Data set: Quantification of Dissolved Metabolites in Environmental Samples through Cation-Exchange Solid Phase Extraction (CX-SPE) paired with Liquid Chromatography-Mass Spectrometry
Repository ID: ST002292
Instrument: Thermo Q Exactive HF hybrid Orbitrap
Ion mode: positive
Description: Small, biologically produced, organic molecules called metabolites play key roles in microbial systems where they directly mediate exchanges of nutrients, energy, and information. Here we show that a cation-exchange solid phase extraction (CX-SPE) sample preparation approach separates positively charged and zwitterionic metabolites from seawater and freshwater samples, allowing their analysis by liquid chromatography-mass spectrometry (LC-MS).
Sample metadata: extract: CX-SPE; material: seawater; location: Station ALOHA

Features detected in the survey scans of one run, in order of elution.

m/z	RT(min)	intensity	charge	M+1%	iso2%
340.042	11.46	1.8e4	-	-	-
161.129	11.48	4.8e4	-	-	-
159.113	11.48	1.8e4	-	-	-
182.129	11.48	1.6e4	-	-	-
140.034	11.49	3.3e4	-	-	-
291.069	11.51	2.2e4	-	-	-
216.095	11.51	2.0e4	-	-	-
106.053	11.53	3.9e4	-	-	-
722.510	11.53	1.9e4	-	-	-
225.087	11.57	3.0e4	-	-	-
232.980	11.57	1.9e4	-	-	-
115.095	11.57	1.7e4	-	-	-
150.014	11.59	4.8e4	-	-	-
210.998	11.59	3.7e4	-	-	-
88.040	11.62	2.3e4	-	-	-
309.108	11.62	2.2e4	-	-	-
241.030	11.62	1.7e4	-	-	-
113.108	11.70	1.4e5	-	-	-
114.103	11.70	8.9e4	-	-	-
154.098	11.70	6.9e4	-	-	-
145.097	11.70	5.4e4	-	-	-
144.113	11.70	5.1e4	-	-	-
114.067	11.70	4.2e4	-	-	-
139.098	11.70	3.9e4	-	-	-
179.093	11.70	2.9e4	-	-	-
123.067	11.70	2.7e4	-	-	-
184.108	11.70	2.5e4	-	-	-
175.098	11.70	2.3e4	-	-	-
182.129	11.70	2.3e4	-	-	-
160.108	11.70	1.8e4	-	-	-
189.087	11.70	1.6e4	-	-	-
102.067	11.72	1.2e5	-	-	-
130.098	11.72	9.3e4	-	-	-
140.082	11.72	9.3e4	-	-	-
141.074	11.72	8.5e4	-	-	-
99.092	11.72	8.5e4	-	-	-
103.087	11.72	8.2e4	-	-	-
116.082	11.72	5.9e4	-	-	-
76.076	11.72	5.9e4	-	-	-
131.082	11.72	5.8e4	-	-	-
169.109	11.72	4.7e4	-	-	-
137.082	11.72	4.5e4	-	-	-
153.114	11.72	4.4e4	-	-	-
100.051	11.72	3.6e4	-	-	-
170.093	11.72	3.4e4	-	-	-
158.093	11.72	3.2e4	-	-	-
88.087	11.72	2.9e4	-	-	-
152.118	11.72	2.3e4	-	-	-
181.109	11.72	2.2e4	-	-	-
134.071	11.72	1.9e4	-	-	-
155.082	11.72	1.8e4	-	-	-
135.055	11.75	1.7e4	-	-	-
97.051	11.75	1.7e4	-	-	-
224.100	11.77	1.9e4	-	-	-
120.003	11.78	2.8e4	-	-	-
365.106	11.80	7.7e4	-	-	-
84.045	11.83	1.0e5	-	-	-
103.051	11.83	9.2e4	-	-	-
117.066	11.83	8.1e4	-	-	-
192.024	11.83	5.9e4	-	-	-
132.077	11.83	4.9e4	-	-	-
87.045	11.83	4.0e4	-	-	-
130.050	11.85	1.1e5	-	-	-
214.006	11.85	4.4e4	-	-	-
102.055	11.85	3.8e4	-	-	-
181.097	11.85	1.6e4	-	-	-
266.173	11.86	1.8e4	-	-	-
399.891	11.86	1.8e4	-	-	-
360.150	11.90	3.4e4	-	-	-
285.119	11.90	1.8e4	-	-	-
403.112	11.90	1.7e4	-	-	-
291.069	11.90	1.7e4	-	-	-
253.999	11.95	1.7e4	-	-	-
215.064	11.96	3.0e4	-	-	-
338.870	11.96	2.1e4	-	-	-
82.946	11.99	3.6e4	-	-	-
149.117	11.99	1.7e4	-	-	-
278.903	12.04	1.2e5	-	-	-
335.978	12.04	1.9e4	-	-	-
218.936	12.06	8.5e4	-	-	-
356.881	12.08	3.6e4	-	-	-
276.895	12.08	1.9e4	-	-	-
336.862	12.08	1.8e4	-	-	-
176.103	12.09	1.1e5	-	-	-
134.045	12.09	7.6e4	-	-	-
400.888	12.09	6.3e4	1	22	-
198.085	12.09	5.8e4	-	-	-
199.991	12.09	2.3e4	-	-	-
396.916	12.09	2.2e4	-	-	-
239.149	12.09	1.7e4	-	-	-
140.959	12.11	7.1e4	-	-	-
178.009	12.13	3.0e4	-	-	-
279.903	12.13	1.9e4	-	-	-
289.140	12.17	1.8e4	-	-	-
88.040	12.17	1.7e4	-	-	-
347.138	12.19	7.1e4	1	19	-
378.863	12.19	2.4e4	-	-	-
182.129	12.19	1.9e4	-	-	-
115.050	12.19	1.7e4	-	-	-
113.108	12.21	1.1e5	-	-	-
